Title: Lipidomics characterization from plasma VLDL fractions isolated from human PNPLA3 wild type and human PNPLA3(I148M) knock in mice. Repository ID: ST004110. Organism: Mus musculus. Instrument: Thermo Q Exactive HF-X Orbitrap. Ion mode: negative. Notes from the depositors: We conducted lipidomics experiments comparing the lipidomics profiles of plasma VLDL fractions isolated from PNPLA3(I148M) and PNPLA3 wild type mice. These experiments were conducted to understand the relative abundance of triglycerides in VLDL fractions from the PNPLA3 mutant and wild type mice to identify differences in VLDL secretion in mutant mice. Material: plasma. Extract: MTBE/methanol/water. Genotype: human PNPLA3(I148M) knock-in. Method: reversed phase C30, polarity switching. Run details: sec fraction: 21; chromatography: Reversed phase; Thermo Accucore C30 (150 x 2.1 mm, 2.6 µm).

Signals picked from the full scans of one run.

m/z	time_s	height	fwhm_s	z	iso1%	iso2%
384.084	1323	9.0e4	28	-	-	-
653.609	1323	8.3e4	7	-	-	-
301.525	1323	8.3e4	7	-	-	-
852.964	1324	1.4e5	23	-	-	-
626.580	1324	7.8e4	8	-	-	-
231.048	1324	7.3e4	25	-	-	-
620.866	1325	1.0e5	7	-	-	-
239.129	1325	9.8e4	20	-	-	-
854.960	1325	9.3e4	10	-	-	-
246.121	1325	7.0e4	14	-	-	-
506.872	1325	6.2e4	4	-	-	-
797.604	1326	2.0e5	67	-	-	-
315.142	1326	8.6e4	6	-	-	-
514.921	1327	1.2e5	35	-	-	-
247.794	1327	9.5e4	13	-	-	-
250.161	1327	9.4e4	13	-	-	-
756.946	1327	8.1e4	9	-	-	-
835.811	1327	8.0e4	5	-	-	-
248.829	1327	1.2e5	35	-	-	-
375.164	1327	1.0e5	17	-	-	-
467.948	1327	9.9e4	13	-	-	-
458.895	1327	9.8e4	7	-	-	-
598.548	1327	7.2e4	15	-	-	-
249.214	1328	1.1e5	16	-	-	-
456.898	1328	9.9e4	16	-	-	-
482.466	1328	6.2e4	5	-	-	-
588.835	1329	1.1e5	29	-	-	-
426.951	1329	1.0e5	11	-	-	-
213.099	1329	9.5e4	32	-	-	-
212.911	1330	1.7e5	20	-	-	-
460.892	1330	5.9e4	8	-	-	-
427.106	1331	9.5e4	8	-	-	-
257.939	1331	9.2e4	16	-	-	-
231.048	1332	1.0e5	9	-	-	-
315.082	1333	1.1e5	74	-	-	-
230.041	1333	1.0e5	259	-	-	-
620.864	1333	8.7e4	9	-	-	-
715.613	1333	8.5e4	12	-	-	-
470.913	1333	6.6e4	9	-	-	-
262.989	1334	1.1e5	30	-	-	-
293.103	1334	7.1e4	21	-	-	-
315.103	1335	8.0e4	17	-	-	-
229.108	1335	7.8e4	20	-	-	-
266.910	1335	6.9e4	12	-	-	-
504.877	1335	6.7e4	12	-	-	-
403.159	1335	6.5e4	8	-	-	-
593.589	1336	1.2e5	21	-	-	-
679.662	1336	1.2e5	22	-	-	-
807.782	1336	8.1e4	20	-	-	-
269.140	1337	1.3e5	19	-	-	-
498.785	1338	1.0e5	5	-	-	-
539.505	1338	9.7e4	10	-	-	-
294.953	1338	8.3e4	11	-	-	-
522.911	1338	7.8e4	11	-	-	-
357.230	1338	7.0e4	9	-	-	-
219.098	1338	6.7e4	8	-	-	-
625.577	1339	1.3e5	86	-	-	-
278.111	1339	1.3e5	167	-	-	-
248.730	1339	1.3e5	23	-	-	-
793.629	1339	1.1e5	11	-	-	-
365.135	1339	1.0e5	5	-	-	-
585.536	1339	8.0e4	13	-	-	-
255.110	1339	7.7e4	8	-	-	-
276.104	1340	1.1e5	32	-	-	-
439.889	1340	8.6e4	25	-	-	-
386.130	1340	7.1e4	10	-	-	-
597.546	1341	1.8e5	15	-	-	-
514.454	1341	1.2e5	27	-	-	-
752.721	1341	1.2e5	22	-	-	-
595.569	1341	1.2e5	13	-	-	-
229.050	1341	1.2e5	6	-	-	-
691.698	1341	1.1e5	16	-	-	-
719.587	1341	1.0e5	30	-	-	-
702.587	1341	9.4e4	14	-	-	-
208.049	1341	7.9e4	5	-	-	-
262.124	1341	7.6e4	8	-	-	-
224.869	1342	1.6e5	27	-	-	-
200.919	1342	1.0e5	41	-	-	-
557.503	1342	9.0e4	24	-	-	-
342.053	1342	9.0e4	20	-	-	-
623.599	1342	8.6e4	5	-	-	-
227.115	1342	8.1e4	10	-	-	-
470.914	1342	7.2e4	6	-	-	-
507.876	1342	7.2e4	9	-	-	-
258.121	1342	7.1e4	5	-	-	-
578.869	1342	6.7e4	4	-	-	-
273.121	1343	1.8e5	88	-	-	-
314.109	1343	1.2e5	27	-	-	-
456.898	1343	1.2e5	16	-	-	-
713.621	1343	9.6e4	31	-	-	-
529.472	1343	8.0e4	23	-	-	-
892.877	1343	6.9e4	4	-	-	-
854.961	1343	1.2e5	12	-	-	-
863.844	1343	1.1e5	11	-	-	-
426.985	1344	1.1e5	61	-	-	-
707.693	1344	7.9e4	9	-	-	-
224.872	1345	1.7e5	11	-	-	-
262.075	1345	1.6e5	14	-	-	-
357.116	1345	1.3e5	6	-	-	-
346.997	1345	9.6e4	11	-	-	-
567.537	1345	8.8e4	4	-	-	-
492.856	1345	8.7e4	20	-	-	-
480.959	1345	7.6e4	11	-	-	-
608.609	1345	6.1e4	5	-	-	-
249.120	1346	9.2e4	7	-	-	-
249.009	1347	1.8e5	13	-	-	-
202.918	1347	8.6e4	17	-	-	-
371.902	1348	1.3e5	20	-	-	-
572.887	1348	1.1e5	5	-	-	-
467.948	1348	9.1e4	21	-	-	-
378.919	1348	7.3e4	11	-	-	-
301.528	1348	6.7e4	8	-	-	-
779.749	1349	1.2e5	46	-	-	-
486.952	1349	9.0e4	9	-	-	-
264.934	1349	8.6e4	6	-	-	-
710.649	1349	8.0e4	6	-	-	-
219.098	1350	1.2e5	14	-	-	-
329.158	1350	1.0e5	4	-	-	-
250.160	1350	9.9e4	18	-	-	-
230.041	1350	9.4e4	20	-	-	-
468.451	1350	9.3e4	31	-	-	-
385.135	1350	8.0e4	7	-	-	-
248.830	1351	1.2e5	24	-	-	-
247.795	1351	8.9e4	10	-	-	-
793.629	1351	8.1e4	6	-	-	-
620.865	1351	7.5e4	7	-	-	-
814.602	1352	1.6e5	29	-	-	-
696.658	1352	1.5e5	41	-	-	-
522.911	1352	9.0e4	8	-	-	-
372.127	1352	7.7e4	10	-	-	-
383.353	1352	5.9e4	5	-	-	-
751.718	1352	1.8e5	81	-	-	-
224.867	1352	1.6e5	7	-	-	-
300.976	1352	1.1e5	16	-	-	-
838.948	1352	1.0e5	19	-	-	-
265.148	1352	9.2e4	5	-	-	-
719.588	1353	1.1e5	12	-	-	-
237.088	1355	8.3e4	9	-	-	-
315.143	1356	1.1e5	22	-	-	-
249.023	1356	8.1e4	8	-	-	-
572.887	1356	7.9e4	10	-	-	-
598.549	1356	6.9e4	10	-	-	-
489.930	1356	5.5e4	5	-	-	-
570.517	1357	7.7e4	12	-	-	-
594.964	1358	1.1e5	93	-	-	-
542.487	1358	8.2e4	10	-	-	-
578.870	1358	8.1e4	10	-	-	-
807.781	1359	1.3e5	7	-	-	-
679.662	1359	8.9e4	5	-	-	-
276.104	1359	8.1e4	5	-	-	-
506.873	1359	6.2e4	4	-	-	-
462.324	1359	5.8e4	8	-	-	-
212.988	1360	1.1e5	27	-	-	-
863.845	1360	6.9e4	8	-	-	-
798.607	1360	1.1e5	14	-	-	-
514.921	1360	1.1e5	11	-	-	-
255.110	1360	9.0e4	8	-	-	-
653.608	1360	7.7e4	7	-	-	-
490.859	1360	7.3e4	8	-	-	-
466.945	1362	7.9e4	11	-	-	-
470.914	1362	7.6e4	7	-	-	-
262.075	1363	1.4e5	12	-	-	-
249.150	1363	1.2e5	56	-	-	-
514.455	1363	9.4e4	13	-	-	-
542.855	1363	8.3e4	15	-	-	-
257.126	1364	1.2e5	23	-	-	-
565.557	1365	2.1e5	8	-	-	-
224.871	1365	1.9e5	18	-	-	-
428.102	1365	1.8e5	13	-	-	-
414.125	1365	1.7e5	14	-	-	-
607.605	1365	1.7e5	11	-	-	-
292.090	1365	1.7e5	19	-	-	-
511.474	1365	1.6e5	11	-	-	-
469.914	1365	1.5e5	9	-	-	-
230.097	1365	1.5e5	29	-	-	-
386.130	1365	1.4e5	20	-	-	-
440.419	1365	1.2e5	20	-	-	-
262.989	1365	1.2e5	39	-	-	-
710.651	1365	1.2e5	11	-	-	-
454.435	1365	9.3e4	34	-	-	-
297.082	1365	9.2e4	4	-	-	-
522.911	1365	9.1e4	19	-	-	-
325.034	1365	8.0e4	8	-	-	-
635.636	1366	1.9e5	11	-	-	-
443.151	1366	1.8e5	38	-	-	-
483.443	1366	1.8e5	29	-	-	-
705.714	1366	1.6e5	13	-	-	-
538.960	1366	1.5e5	6	-	-	-
713.621	1366	1.5e5	10	-	-	-
622.624	1366	1.5e5	8	-	-	-
383.353	1366	1.3e5	19	-	-	-
646.857	1366	1.3e5	10	-	-	-
400.109	1366	1.2e5	14	-	-	-
315.104	1366	1.2e5	19	-	-	-
317.966	1366	1.2e5	55	-	-	-
237.088	1366	1.1e5	14	-	-	-
361.148	1366	9.1e4	5	-	-	-
1011.872	1366	8.3e4	13	-	-	-
383.119	1366	7.1e4	13	-	-	-
378.919	1367	2.1e5	7	-	-	-
400.910	1367	2.1e5	5	-	-	-
421.942	1367	1.9e5	8	-	-	-
439.889	1367	1.9e5	8	-	-	-
241.094	1367	1.8e5	15	-	-	-
331.113	1367	1.8e5	12	-	-	-
396.891	1367	1.8e5	5	-	-	-
535.935	1367	1.6e5	8	-	-	-
218.078	1367	1.6e5	108	-	-	-
267.010	1367	1.6e5	8	-	-	-
455.411	1367	1.5e5	28	-	-	-
296.890	1367	1.5e5	5	-	-	-
301.077	1367	1.5e5	7	-	-	-
446.907	1367	1.4e5	7	-	-	-
384.948	1367	1.4e5	92	-	-	-
444.892	1367	1.4e5	9	-	-	-
470.973	1367	1.3e5	6	-	-	-
385.135	1367	1.3e5	13	-	-	-
503.882	1367	1.3e5	5	-	-	-
567.537	1367	1.3e5	21	-	-	-
244.107	1367	1.2e5	141	-	-	-
246.121	1367	1.1e5	9	-	-	-
303.132	1367	1.0e5	12	-	-	-
492.856	1367	1.0e5	21	-	-	-
321.944	1368	2.1e5	5	-	-	-
253.089	1368	2.1e5	8	-	-	-
510.882	1368	2.0e5	10	-	-	-
225.897	1368	2.0e5	4	-	-	-
455.152	1368	2.0e5	16	-	-	-
411.385	1368	2.0e5	19	-	-	-
623.600	1368	1.9e5	6	-	-	-
743.596	1368	1.8e5	18	1	47	-
314.109	1368	1.8e5	9	-	-	-
371.902	1368	1.8e5	12	-	-	-
216.118	1368	1.8e5	17	-	-	-
707.693	1368	1.8e5	12	-	-	-
593.589	1368	1.7e5	10	-	-	-
578.870	1368	1.7e5	17	-	-	-
677.683	1368	1.7e5	9	1	52	-
208.049	1368	1.7e5	13	-	-	-
343.926	1368	1.7e5	4	-	-	-
346.998	1368	1.7e5	7	-	-	-
341.108	1368	1.6e5	7	-	-	-
240.929	1368	1.6e5	4	-	-	-
579.573	1368	1.6e5	17	-	-	-
334.998	1368	1.6e5	8	-	-	-
294.953	1368	1.6e5	8	-	-	-
621.620	1368	1.5e5	19	-	-	-
691.698	1368	1.4e5	15	-	-	-
719.587	1368	1.4e5	10	-	-	-
376.904	1368	1.4e5	9	-	-	-
327.093	1368	1.4e5	12	-	-	-
365.135	1368	1.3e5	9	-	-	-
332.922	1368	1.3e5	4	-	-	-
651.631	1368	1.3e5	16	-	-	-
362.942	1368	1.3e5	8	-	-	-
265.951	1368	1.2e5	4	-	-	-
719.730	1368	1.2e5	9	-	-	-
595.569	1368	1.2e5	23	-	-	-
293.103	1368	1.1e5	10	-	-	-
727.601	1368	1.1e5	5	-	-	-
264.095	1368	1.1e5	13	-	-	-
485.162	1368	1.0e5	20	-	-	-
280.083	1368	1.0e5	4	-	-	-
213.099	1368	9.8e4	50	-	-	-
427.106	1368	9.3e4	10	-	-	-
735.724	1368	9.2e4	20	-	-	-
239.074	1368	7.9e4	10	-	-	-
537.526	1368	2.1e5	13	1	37	-
649.651	1368	2.0e5	12	-	-	-
301.116	1368	2.0e5	36	-	-	-
709.647	1368	2.0e5	21	-	-	-
204.970	1368	1.8e5	8	-	-	-
489.930	1368	1.7e5	6	-	-	-
539.505	1368	1.7e5	9	-	-	-
468.897	1368	1.5e5	7	-	-	-
278.111	1368	1.5e5	20	-	-	-
557.918	1368	1.4e5	8	-	-	-
679.662	1368	1.3e5	12	-	-	-
625.906	1368	1.3e5	5	-	-	-
507.877	1368	1.2e5	9	-	-	-
536.885	1368	1.1e5	12	-	-	-
262.124	1368	1.1e5	42	-	-	-
664.671	1368	1.0e5	7	-	-	-
486.952	1368	8.8e4	14	-	-	-
456.898	1368	8.5e4	15	-	-	-
351.119	1368	8.3e4	7	-	-	-
407.145	1368	7.8e4	8	-	-	-
301.527	1368	7.7e4	13	-	-	-
603.923	1369	1.0e5	3	-	-	-
279.121	1369	9.1e4	12	-	-	-
414.985	1369	7.9e4	7	-	-	-
269.140	1370	1.2e5	33	-	-	-
724.874	1370	7.6e4	7	-	-	-
668.627	1371	2.0e5	7	-	-	-
236.106	1371	1.3e5	62	-	-	-
514.455	1371	1.2e5	42	-	-	-
247.794	1371	9.8e4	12	-	-	-
247.094	1371	9.6e4	15	-	-	-
300.976	1371	7.8e4	6	-	-	-
209.154	1372	2.1e5	62	-	-	-
311.169	1372	1.9e5	22	-	-	-
514.922	1372	9.7e4	6	-	-	-
486.424	1372	8.9e4	19	-	-	-
748.622	1372	8.5e4	7	-	-	-
556.871	1373	1.0e5	47	-	-	-
224.868	1374	2.0e5	35	-	-	-
594.964	1374	1.3e5	31	-	-	-
426.985	1374	1.1e5	21	-	-	-
248.830	1374	1.1e5	19	-	-	-
807.781	1375	1.4e5	15	-	-	-
542.486	1375	1.0e5	27	-	-	-
257.940	1375	9.1e4	26	-	-	-
508.894	1375	7.7e4	6	-	-	-
427.156	1375	7.5e4	5	-	-	-
798.607	1376	1.1e5	9	-	-	-
458.895	1376	1.1e5	9	-	-	-
763.605	1376	9.2e4	12	-	-	-
231.048	1376	7.2e4	6	-	-	-
265.148	1376	7.1e4	6	-	-	-
724.690	1377	1.2e5	92	-	-	-
835.813	1377	1.2e5	17	-	-	-
586.839	1377	9.1e4	7	-	-	-
691.699	1377	7.5e4	8	-	-	-
572.888	1377	7.3e4	12	-	-	-
446.906	1377	5.8e4	3	-	-	-
625.578	1379	1.1e5	11	-	-	-
386.130	1379	9.4e4	5	-	-	-
341.158	1379	8.2e4	6	-	-	-
239.129	1379	8.2e4	19	-	-	-
301.526	1379	7.9e4	13	-	-	-
219.098	1380	9.5e4	19	-	-	-
219.109	1380	6.4e4	4	-	-	-
229.108	1381	7.1e4	9	-	-	-
365.135	1381	6.5e4	8	-	-	-
498.785	1382	1.2e5	5	-	-	-
511.474	1382	1.1e5	25	-	-	-
248.730	1383	1.2e5	12	-	-	-
570.890	1383	1.2e5	62	-	-	-
230.041	1383	9.7e4	62	-	-	-
400.109	1383	7.9e4	8	-	-	-
276.104	1383	7.3e4	9	-	-	-
257.126	1383	7.3e4	13	-	-	-
454.435	1383	7.2e4	17	-	-	-
235.932	1383	4.5e4	7	-	-	-
294.179	1384	1.5e5	83	-	-	-
286.116	1384	9.3e4	12	-	-	-
439.889	1384	8.3e4	9	-	-	-
679.662	1384	6.5e4	7	-	-	-
225.897	1385	9.2e4	16	-	-	-
838.949	1385	8.7e4	19	-	-	-
224.872	1386	1.8e5	15	-	-	-
891.874	1386	9.9e4	7	-	-	-
467.948	1387	1.0e5	30	-	-	-
588.836	1387	7.4e4	5	-	-	-
371.169	1388	8.3e4	15	-	-	-
264.934	1388	8.0e4	7	-	-	-
317.082	1388	7.6e4	7	-	-	-
494.971	1388	7.5e4	4	-	-	-
779.750	1389	1.2e5	64	-	-	-
384.084	1389	1.2e5	16	-	-	-
386.130	1389	1.1e5	6	-	-	-
426.951	1389	1.1e5	69	-	-	-
357.117	1389	1.0e5	8	-	-	-
300.976	1389	9.9e4	14	-	-	-
557.503	1389	9.6e4	8	-	-	-
304.127	1389	8.2e4	7	-	-	-
227.093	1389	6.9e4	5	-	-	-
466.944	1390	1.1e5	27	-	-	-
243.060	1390	9.5e4	25	-	-	-
253.089	1391	1.0e5	19	-	-	-
570.517	1391	8.5e4	7	-	-	-
544.967	1392	9.9e4	29	-	-	-
472.936	1392	9.5e4	27	-	-	-
249.023	1392	1.1e5	17	-	-	-
635.636	1392	6.7e4	8	-	-	-
403.158	1392	6.3e4	6	-	-	-
250.964	1393	8.4e4	7	-	-	-
677.682	1393	8.4e4	5	-	-	-
212.988	1393	6.9e4	13	-	-	-
440.419	1394	9.9e4	19	-	-	-
586.903	1394	6.5e4	6	-	-	-
314.109	1395	1.1e5	36	-	-	-
344.091	1395	1.0e5	18	-	-	-
737.582	1395	9.5e4	16	-	-	-
514.921	1395	8.7e4	11	-	-	-
428.102	1396	8.8e4	10	-	-	-
429.135	1396	8.6e4	17	-	-	-
236.930	1397	1.2e5	59	-	-	-
315.082	1397	1.0e5	12	-	-	-
756.945	1397	8.6e4	8	-	-	-
621.620	1397	8.0e4	10	-	-	-
225.897	1397	7.3e4	5	-	-	-
752.721	1398	1.2e5	21	-	-	-
456.898	1398	1.0e5	24	-	-	-
586.838	1398	8.3e4	11	-	-	-
620.864	1398	7.8e4	10	-	-	-
231.048	1398	6.7e4	20	-	-	-
375.164	1399	1.2e5	13	-	-	-
243.117	1399	9.2e4	9	-	-	-
317.082	1399	7.0e4	7	-	-	-
